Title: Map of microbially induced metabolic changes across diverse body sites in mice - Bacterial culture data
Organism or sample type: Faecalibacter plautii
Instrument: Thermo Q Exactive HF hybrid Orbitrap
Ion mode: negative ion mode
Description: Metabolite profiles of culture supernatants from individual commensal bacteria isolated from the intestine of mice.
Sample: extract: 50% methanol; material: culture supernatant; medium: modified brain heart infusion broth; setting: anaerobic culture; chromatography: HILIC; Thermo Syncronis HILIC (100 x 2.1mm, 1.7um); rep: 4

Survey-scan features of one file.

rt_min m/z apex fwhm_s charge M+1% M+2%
0.49 420.248 3.1e5 3 - - -
0.55 223.027 1.2e5 2 - - -
0.58 89.024 8.4e5 5 1 2 -
0.58 99.925 7.6e5 5 - - -
0.58 112.985 6.4e5 5 1 2 1
0.58 190.928 3.0e5 4 1 3 48
0.58 91.003 2.7e5 6 1 2 -
0.58 183.933 2.4e5 4 - - -
0.58 146.938 2.2e5 4 1 2 -
0.58 128.035 1.9e5 5 - - -
0.58 83.025 1.4e5 5 - - -
0.58 146.923 1.4e5 3 1 2 34
0.58 171.946 1.1e5 5 1 3 -
0.59 68.014 1.2e5 9 - - -
0.64 144.045 2.7e5 3 1 9 -
0.64 130.944 1.8e5 7 - - -
0.64 234.819 1.6e5 5 - - -
0.67 150.055 1.3e5 3 1 8 -
0.68 183.933 2.5e5 3 1 2 -
0.68 83.025 1.7e5 3 - - -
0.69 134.894 7.9e5 6 - - -
0.69 136.891 2.3e5 6 - - -
0.69 140.035 1.6e5 3 - - -
0.69 128.035 1.5e5 4 1 4 -
0.70 90.009 1.2e6 3 - - -
0.70 298.941 1.2e6 2 1 4 4
0.70 197.807 9.5e5 9 1 2 47
0.70 195.810 7.4e5 9 - - -
0.70 118.004 4.1e5 4 - - -
0.70 121.981 1.7e5 2 - - -
0.70 136.040 1.2e5 3 - - -
0.70 109.999 1.1e5 3 - - -
0.71 105.960 2.0e6 3 - - -
0.71 200.858 9.0e5 4 - - -
0.71 234.819 4.7e5 4 - - -
0.71 244.847 2.7e5 4 - - -
0.71 201.858 1.9e5 4 1 5 2
0.71 236.816 1.4e5 4 - - -
0.73 105.989 1.7e6 3 - - -
0.73 231.930 5.2e5 8 1 4 2
0.73 130.944 1.4e5 4 - - -
0.73 59.996 1.4e5 3 - - -
0.73 98.949 1.3e5 3 - - -
0.73 187.941 1.2e5 8 1 3 3
0.74 116.928 2.0e6 7 - - -
0.74 96.960 2.4e5 4 - - -
0.74 117.928 2.3e5 7 1 5 -
0.74 124.954 1.8e5 3 - - -
0.75 85.999 5.3e5 4 - - -
0.75 185.924 2.0e5 4 - - -
0.75 139.931 1.9e5 4 - - -
0.79 216.853 1.8e5 6 - - -
0.80 316.738 1.3e5 11 - - -
0.80 247.809 1.3e5 4 - - -
0.81 135.970 2.9e5 4 1 2 4
0.81 155.873 1.3e5 4 - - -
0.81 217.017 1.2e5 3 - - -
0.84 99.925 5.4e5 22 - - -
0.84 228.123 1.4e5 2 - - -
0.84 131.071 1.3e5 3 - - -
0.85 145.050 1.7e5 4 1 5 -
0.88 234.819 1.8e5 13 - - -
0.92 89.024 1.8e6 5 1 3 -
0.92 229.032 1.2e5 3 1 5 -
0.92 161.045 1.1e5 4 1 6 -
0.93 200.092 4.4e5 4 1 7 -
0.93 112.985 3.3e5 10 1 2 1
0.93 91.003 2.0e5 13 1 2 -
0.93 156.102 1.1e5 3 1 9 -
0.94 197.807 4.0e5 11 1 2 50
0.94 200.128 2.7e5 4 1 9 -
0.94 163.039 2.4e5 6 1 8 -
0.95 195.810 3.3e5 11 1 2 -
0.99 116.920 4.0e5 124 - - -
1.04 173.925 1.1e5 14 - - -
1.11 111.020 4.4e6 12 1 0 1
1.11 112.023 1.9e5 12 1 16 -
1.16 105.960 1.5e5 4 - - -
1.27 312.835 2.0e5 36 1 2 -
1.37 186.076 1.2e5 8 1 7 -
1.41 147.066 2.0e5 13 1 6 -
1.43 218.085 1.4e5 9 1 9 4
1.46 158.045 1.1e5 8 1 6 -
1.51 234.112 2.8e5 11 1 13 1
1.51 343.138 2.6e5 30 1 17 2
1.65 169.991 5.6e5 5 1 6 4
1.65 126.001 4.4e5 5 1 5 3
1.66 172.097 5.2e5 11 1 8 1
1.70 128.017 1.3e6 7 1 6 4
1.70 172.007 3.3e5 6 1 6 4
1.70 84.009 1.7e5 11 - - -
1.72 158.081 3.1e5 14 1 7 1
1.79 116.035 1.3e5 11 1 4 -
1.79 241.118 1.2e5 16 - - -
1.84 117.019 2.9e6 14 1 4 1
1.84 73.029 1.4e5 13 1 2 -
1.88 135.970 1.7e5 21 1 2 4
1.91 84.009 1.1e5 6 - - -
2.02 178.050 3.7e5 8 1 8 -
2.02 84.009 1.1e5 4 - - -
2.09 84.009 1.1e5 3 - - -
2.33 225.087 2.9e6 16 1 11 1
2.33 241.118 1.0e6 21 - - -
2.34 84.009 1.9e5 15 - - -
2.38 242.122 1.2e5 22 1 6 3
2.55 206.081 2.2e5 13 1 11 -
2.61 202.108 1.4e5 15 1 9 -
2.68 130.050 3.2e5 14 1 4 -
2.70 190.053 4.7e5 13 1 8 4
2.71 227.103 4.1e5 20 1 10 1
2.86 122.024 3.6e5 14 1 7 -
2.91 228.033 2.0e5 12 1 9 4
2.91 259.074 1.2e5 23 1 12 -
3.17 89.040 1.2e5 3 - - -
3.18 89.008 1.6e5 3 - - -
3.21 227.103 1.2e6 9 1 9 1
3.21 131.071 1.3e5 6 - - -
3.21 103.040 1.2e5 38 1 4 -
3.22 89.024 2.8e7 32 1 3 1
3.22 201.037 5.2e5 28 1 6 1
3.22 83.025 2.5e5 5 - - -
3.22 165.055 1.5e5 7 1 9 -
3.23 84.009 1.1e6 13 1 2 -
3.23 157.011 4.0e5 29 1 4 -
3.23 129.016 1.7e5 7 1 3 -
3.27 100.933 6.7e6 31 - - -
3.27 188.949 8.3e5 32 1 3 2
3.27 101.933 7.1e5 32 1 5 -
3.27 98.939 3.4e5 31 - - -
3.27 258.097 2.7e5 7 1 12 -
3.27 200.858 2.5e5 10 - - -
3.27 89.040 1.7e5 5 - - -
3.27 89.008 1.7e5 5 - - -
3.27 234.819 1.2e5 6 - - -
3.28 116.920 2.7e5 8 - - -
3.29 102.932 1.7e5 32 - - -
3.29 142.928 1.1e5 31 - - -
3.31 75.008 2.7e5 44 - - -
3.34 89.040 1.6e5 5 - - -
3.36 225.087 1.0e6 10 1 11 -
3.36 114.019 3.6e5 7 - - -
3.36 89.009 1.4e5 3 - - -
3.37 211.071 9.5e5 9 1 9 1
3.37 89.040 1.3e5 3 - - -
3.39 275.102 1.4e5 11 1 16 -
3.39 89.008 1.4e5 4 - - -
3.40 89.040 1.4e5 7 - - -
3.41 118.004 1.1e5 5 - - -
3.43 213.087 5.9e5 9 1 9 1
3.47 105.960 5.7e5 6 - - -
3.47 90.009 2.8e5 6 1 3 -
3.47 116.920 2.3e5 16 - - -
3.47 89.040 1.5e5 6 - - -
3.49 126.904 4.8e5 12 - - -
3.51 244.081 6.9e5 7 1 11 1
3.51 89.008 1.4e5 4 - - -
3.52 200.092 2.0e5 6 1 8 -
3.54 89.009 1.2e5 3 - - -
3.56 105.989 6.5e5 7 - - -
3.57 269.086 2.9e5 39 - - -
3.58 261.087 3.7e5 8 1 12 -
3.58 245.059 2.2e5 7 1 9 4
3.59 89.008 1.2e5 5 - - -
3.61 135.894 1.1e5 8 1 6 30
3.62 134.894 1.0e6 10 - - -
3.62 183.933 6.4e5 9 1 3 2
3.62 99.925 5.7e5 45 - - -
3.62 136.891 3.4e5 8 - - -
3.62 244.967 2.6e5 14 1 10 2
3.62 155.951 1.1e5 10 - - -
3.62 241.972 1.1e5 15 - - -
3.63 243.967 2.4e6 16 1 6 3
3.63 85.999 2.0e5 6 - - -
3.64 158.900 1.1e5 6 - - -
3.65 157.900 1.2e6 24 - - -
3.65 187.006 2.5e5 5 1 9 -
3.66 89.040 1.1e5 4 - - -
3.67 130.087 4.2e5 8 1 5 -
3.67 173.092 2.9e5 8 1 6 -
3.68 199.071 2.2e6 9 1 9 -
3.68 315.118 6.9e5 7 1 13 -
3.69 152.022 2.3e5 6 - - -
3.72 151.025 1.6e7 12 1 5 -
3.72 250.950 2.2e5 12 1 5 4
3.72 236.041 1.9e5 12 1 9 -
3.73 263.038 1.6e5 13 1 7 -
3.76 162.022 1.2e5 6 1 6 4
3.85 137.035 5.9e5 9 1 6 -
3.85 148.007 2.6e5 7 1 3 3
3.86 149.045 2.3e5 13 1 5 -
3.87 116.071 1.6e5 6 1 5 -
3.89 218.816 2.4e5 16 1 3 97
3.89 239.076 1.9e5 10 1 8 -
3.90 135.970 2.7e5 18 1 2 4
3.90 210.087 2.0e5 9 1 8 -
3.91 57.975 2.1e6 9 1 0 8
3.93 158.900 1.1e5 13 1 5 -
3.94 264.828 6.7e5 3 1 2 23
3.94 241.822 4.4e5 6 1 2 59
3.94 287.835 4.2e5 3 - - -
3.94 199.880 1.2e5 5 - - -
3.95 178.880 1.1e6 10 1 2 44
3.96 192.033 8.7e5 7 1 6 4
3.98 101.024 1.1e5 37 - - -
3.99 172.061 1.7e5 6 1 6 -
4.01 247.809 1.4e5 17 - - -
4.01 116.920 1.1e5 29 - - -
4.03 197.807 7.4e5 14 - - -
4.03 195.810 5.9e5 14 - - -
4.03 199.804 3.6e5 14 1 2 18
4.03 316.737 1.5e5 10 - - -
4.04 249.087 1.2e5 7 1 12 -
4.04 274.118 1.1e5 7 1 15 -
4.05 216.050 5.5e5 8 1 8 1
4.05 207.076 2.5e5 5 1 10 -
4.05 164.071 2.3e5 6 1 7 -
4.10 119.976 2.4e5 8 - - -
4.12 57.975 1.2e6 5 - - -
4.12 241.082 3.0e5 6 1 9 -
4.12 354.202 1.7e5 12 1 16 -
4.15 115.003 7.0e5 7 1 4 -
4.15 222.076 2.8e5 6 - - -
4.21 185.056 1.5e6 8 1 7 1
4.21 211.071 3.7e5 8 1 9 -
4.23 57.975 2.0e6 6 1 1 7
4.24 178.880 8.2e5 16 1 2 46
4.24 264.828 6.8e5 7 1 3 29
4.24 157.900 6.1e5 16 - - -
4.24 241.822 4.6e5 11 1 2 61
4.24 287.835 4.4e5 6 - - -
4.24 199.880 1.3e5 9 - - -
4.25 340.186 2.8e5 10 1 17 -
4.25 351.092 1.3e5 7 1 13 -
4.30 218.816 3.1e5 21 1 2 93
4.32 129.055 3.2e5 9 1 5 -
4.36 155.873 1.1e5 9 - - -
4.37 229.082 1.8e6 6 1 10 1
4.38 119.976 2.6e5 10 - - -
4.44 192.033 1.3e6 5 1 6 4
4.44 92.025 2.3e5 6 1 3 -
4.44 316.897 1.4e5 5 1 6 66
4.45 135.031 1.9e7 6 1 5 -
4.45 136.028 2.6e5 6 1 4 -
4.45 187.041 2.3e5 8 - - -
4.45 203.018 2.3e5 6 1 7 -
4.45 225.062 1.6e5 5 1 10 -
4.46 326.171 8.2e5 5 1 15 1
4.46 171.946 1.7e5 60 - - -
4.47 201.957 1.2e5 24 1 5 -
4.48 241.118 2.2e6 4 1 12 1
4.48 194.102 1.8e5 17 1 6 -
4.48 276.098 1.6e5 6 1 11 -
4.48 409.244 1.4e5 8 1 21 -
4.48 326.134 1.1e5 4 1 16 -
4.54 220.813 1.4e5 8 - - -
4.56 170.056 1.8e5 8 1 5 -
4.56 218.816 1.6e5 10 - - -
4.56 214.082 1.2e5 7 1 7 -
4.57 241.082 1.4e5 6 1 11 -
4.58 190.928 3.2e5 41 - - -
4.58 146.938 2.7e5 42 - - -
4.58 291.097 1.9e5 5 1 13 -
4.59 160.061 1.2e5 8 1 6 -
4.60 241.118 6.7e6 5 1 12 1
4.60 326.134 3.5e5 4 1 14 -
4.60 483.244 3.5e5 3 1 22 -
4.60 304.114 3.5e5 5 1 10 -
4.60 309.105 2.0e5 4 1 11 -
4.60 277.095 1.2e5 5 1 12 27
4.64 197.807 8.6e5 10 1 2 49
4.64 195.810 6.9e5 10 1 2 -
4.66 370.160 1.8e5 4 1 15 32
4.66 128.061 1.4e5 2 - - -
4.67 243.967 1.3e6 33 - - -
4.67 129.019 1.8e5 4 1 7 -
4.67 244.967 1.5e5 31 1 9 -
4.67 110.957 1.1e5 7 - - -
4.68 128.062 3.0e5 2 1 7 -
4.68 469.228 1.5e5 5 1 20 -
4.68 246.058 1.4e5 7 1 11 -
4.69 128.008 3.3e5 3 1 4 -
4.71 227.103 1.0e7 5 1 11 1
4.71 61.988 4.0e6 16 - - -
4.71 356.145 2.7e6 5 1 15 1
4.71 455.213 2.6e6 4 1 22 1
4.71 84.009 9.8e5 22 1 3 -
4.71 178.017 6.2e5 5 1 5 3
4.71 290.098 5.8e5 5 1 10 -
4.71 312.119 2.6e5 5 1 13 -
4.71 135.970 2.2e5 14 - - -
4.71 406.127 1.7e5 2 1 13 -
4.71 282.978 1.6e5 7 1 13 -
4.71 213.051 1.3e5 9 1 13 -
4.71 312.080 1.3e5 5 1 14 -
4.71 183.113 1.2e5 5 1 7 -
4.72 128.035 6.6e7 8 1 0 1
4.72 129.038 3.5e6 8 1 2 -
4.72 257.077 2.2e6 6 1 10 1
4.72 231.930 8.4e5 11 1 3 3
4.72 227.959 4.9e5 11 - - -
4.72 378.126 4.0e5 5 1 14 -
4.72 105.989 2.0e5 65 - - -
4.72 187.941 2.0e5 11 - - -
4.72 119.976 1.7e5 12 - - -
4.72 165.018 1.6e5 8 1 9 -
4.72 327.027 1.4e5 6 1 13 -
4.73 279.058 1.3e6 10 1 9 1
4.73 316.737 2.5e5 17 - - -
4.73 295.032 1.6e5 9 1 11 8
4.73 440.038 1.4e5 8 1 15 18
4.73 357.001 1.4e5 10 - - -
4.73 318.736 1.1e5 16 - - -
4.74 115.003 3.8e5 13 1 4 -
4.74 413.140 2.2e5 13 1 17 -
4.74 471.265 2.0e5 7 1 27 -
4.74 268.962 1.6e5 10 1 9 -
4.75 277.082 1.5e5 5 1 19 -
4.76 128.062 3.6e5 7 - - -
4.77 134.047 1.0e6 5 1 5 -
4.77 407.165 3.5e5 7 1 15 -
4.77 128.008 2.6e5 3 - - -
4.77 277.072 2.2e5 10 - - -
4.78 150.017 1.7e5 17 1 5 -
4.78 128.062 1.7e5 7 - - -
4.79 425.239 1.1e5 6 1 21 -
4.80 213.012 3.1e5 15 - - -
4.80 185.993 1.2e5 14 - - -
4.81 308.097 6.5e6 7 1 13 2
4.81 196.022 6.6e5 18 1 6 -
4.81 333.998 3.4e5 7 1 10 3
4.81 367.104 2.9e5 6 1 12 -
4.81 288.875 2.3e5 20 1 6 97
4.82 215.032 1.3e6 10 1 6 32
4.82 264.071 5.1e5 10 1 8 -
4.83 179.055 3.7e6 10 1 0 1
4.83 225.061 2.5e6 10 1 8 1
4.83 116.928 6.8e5 120 - - -
4.83 161.045 5.1e5 10 1 5 -
4.83 143.034 3.4e5 11 1 5 -
4.83 180.059 2.3e5 10 1 17 -
4.84 242.051 6.2e5 8 1 6 2
4.84 113.024 4.6e5 12 1 5 -
4.84 71.014 4.2e5 10 - - -
4.84 119.034 3.9e5 10 1 4 -
4.84 59.013 2.5e5 9 - - -
4.85 269.086 6.4e5 13 - - -
4.89 312.155 3.8e5 8 1 15 -
4.92 215.066 7.7e5 6 1 8 1
4.94 171.040 3.4e5 7 1 5 -
4.97 99.925 3.6e5 25 - - -
4.97 188.056 2.3e5 6 1 7 -
4.98 146.045 1.8e5 8 1 5 -
5.00 312.155 4.9e5 5 1 12 -
5.01 181.071 1.9e5 4 1 6 -
5.03 257.077 3.7e5 6 1 10 -
5.06 290.113 2.7e5 5 1 12 -
5.06 181.071 2.0e5 7 1 5 -
5.08 298.139 2.6e5 5 1 12 -
5.09 200.067 1.8e5 6 1 6 -
5.09 170.056 1.4e5 6 1 5 -
5.15 275.102 2.0e6 4 1 15 1
5.15 190.017 2.1e5 6 1 6 4
5.17 494.260 9.7e5 6 1 26 3
5.17 455.165 1.9e5 4 1 19 -
5.17 260.022 1.7e5 5 1 9 -
5.20 257.113 1.6e5 4 1 13 -
5.21 179.055 6.2e6 7 1 0 1
5.21 259.074 4.7e6 4 1 10 4
5.21 439.137 7.2e5 4 1 18 5
5.21 119.034 6.9e5 7 1 3 -
5.21 91.003 4.3e5 151 - - -
5.21 59.013 4.2e5 7 - - -
5.21 224.802 4.1e5 13 - - -
5.21 180.059 3.9e5 7 1 2 3
5.21 134.864 2.7e5 21 - - -
5.21 327.062 2.1e5 5 1 12 5
5.21 519.157 1.9e5 3 1 22 11
5.21 134.865 1.8e5 14 - - -
5.21 226.801 1.3e5 13 - - -
5.21 136.862 1.1e5 19 - - -
5.22 225.061 4.1e6 7 1 8 1
5.22 215.032 1.7e6 8 1 6 32
5.22 269.086 9.0e5 8 1 9 2
5.22 101.024 8.6e5 9 1 4 -
5.22 161.045 8.3e5 9 1 6 1
5.22 113.024 8.3e5 7 1 5 -
5.22 126.904 6.4e5 22 - - -
5.22 71.014 6.3e5 9 1 2 -
5.22 143.034 5.7e5 9 1 6 -
5.22 308.097 4.7e5 7 1 12 2
5.22 132.867 4.3e5 25 - - -
5.22 131.034 1.8e5 8 1 4 -
5.22 242.051 1.7e5 7 1 6 -
5.22 149.045 1.2e5 7 - - -
5.23 264.071 4.5e5 8 1 8 2
5.23 87.008 1.5e5 11 - - -
5.28 173.008 3.9e6 5 1 6 1
5.28 129.019 1.5e6 4 1 5 1
5.28 85.029 6.9e5 5 1 3 -
5.28 242.077 5.4e5 9 1 9 1
